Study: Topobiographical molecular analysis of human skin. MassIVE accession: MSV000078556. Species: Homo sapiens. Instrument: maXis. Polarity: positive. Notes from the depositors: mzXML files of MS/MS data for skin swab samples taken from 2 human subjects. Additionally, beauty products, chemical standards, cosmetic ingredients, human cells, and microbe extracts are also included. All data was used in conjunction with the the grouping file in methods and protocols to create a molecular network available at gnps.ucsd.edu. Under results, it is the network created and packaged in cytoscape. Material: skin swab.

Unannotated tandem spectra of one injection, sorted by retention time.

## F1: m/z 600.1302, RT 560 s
115.112,24.8
117.090,28.7
173.154,41.1
175.135,19.0
233.174,31.7
269.720,50.7
289.237,19.9
298.736,33.5
327.757,19.9
330.240,21.1
356.780,20.8
405.316,19.9
598.121,73.4
598.453,100.0

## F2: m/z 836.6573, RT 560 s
108.085,42.9
117.090,98.6
157.120,36.0
175.133,55.8
233.173,100.0
291.217,48.3
447.291,56.5
467.307,66.0
505.334,56.5
563.377,60.5
679.457,41.5
737.503,41.5
795.542,56.5
834.939,40.1

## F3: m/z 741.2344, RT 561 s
115.109,14.3
117.091,22.2
173.154,20.4
231.195,16.8
233.171,16.5
309.277,58.4
429.276,19.7
621.424,14.3
733.554,22.2
733.881,17.9
737.487,16.1
739.225,64.5
739.562,100.0
739.684,20.4

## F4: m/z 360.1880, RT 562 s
105.032,20.5
107.036,3.5
107.968,8.1
133.086,4.4
139.919,5.4
163.074,100.0
164.078,17.3
183.206,4.2
190.909,4.6
210.083,4.4
293.216,4.4
297.885,4.0
312.850,4.8
314.273,4.6

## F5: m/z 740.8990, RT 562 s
115.110,24.3
117.091,42.1
173.154,22.0
175.132,15.1
231.194,20.1
290.241,14.3
309.278,50.2
427.293,15.4
733.876,14.3
734.227,15.1
734.554,15.1
735.875,15.1
738.693,14.3
739.223,100.0

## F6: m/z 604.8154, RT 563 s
115.112,42.6
117.090,46.8
173.154,65.1
175.133,35.8
233.176,50.8
243.176,35.7
272.197,53.2
598.120,75.0
598.456,96.9
598.789,41.5
599.772,94.0
600.106,100.0
600.442,69.5
601.424,36.2

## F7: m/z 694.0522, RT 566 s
157.122,48.8
159.140,58.8
173.150,66.3
175.132,60.0
231.197,76.3
233.176,43.8
291.219,42.5
298.739,51.2
685.021,46.2
685.516,100.0
691.468,46.2
691.577,45.0
691.678,40.0
692.540,71.3

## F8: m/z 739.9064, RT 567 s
115.110,31.3
117.091,26.4
173.154,49.4
175.130,23.1
233.170,25.8
309.278,24.2
371.235,39.6
463.363,24.2
721.701,20.9
733.552,20.3
733.883,20.9
734.210,23.6
735.182,22.0
739.895,100.0

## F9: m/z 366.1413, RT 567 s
180.918,14.5
243.099,20.3
244.836,18.8
284.810,15.2
366.138,100.0

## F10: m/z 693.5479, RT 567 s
115.112,60.0
117.089,36.7
173.152,100.0
175.129,40.7
231.193,32.0
272.193,30.6
291.215,21.3
298.739,23.3
349.252,22.0
685.017,40.0
685.519,62.7
686.026,25.3
691.513,46.0
691.579,29.3

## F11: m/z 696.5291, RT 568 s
115.110,20.1
117.090,24.1
173.153,17.5
174.158,8.1
231.194,8.3
233.174,16.0
298.736,7.7
347.278,6.7
368.267,5.9
686.033,8.5
693.529,100.0
694.033,65.7
694.534,34.9
694.850,7.5

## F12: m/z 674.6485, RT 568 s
255.233,14.5
269.719,10.5
283.262,100.0
284.266,12.3
285.871,7.0
311.290,14.5
362.260,7.2
365.137,11.8
398.283,6.2
402.942,8.3
630.891,6.7
657.599,13.7
658.604,7.0
672.490,7.8
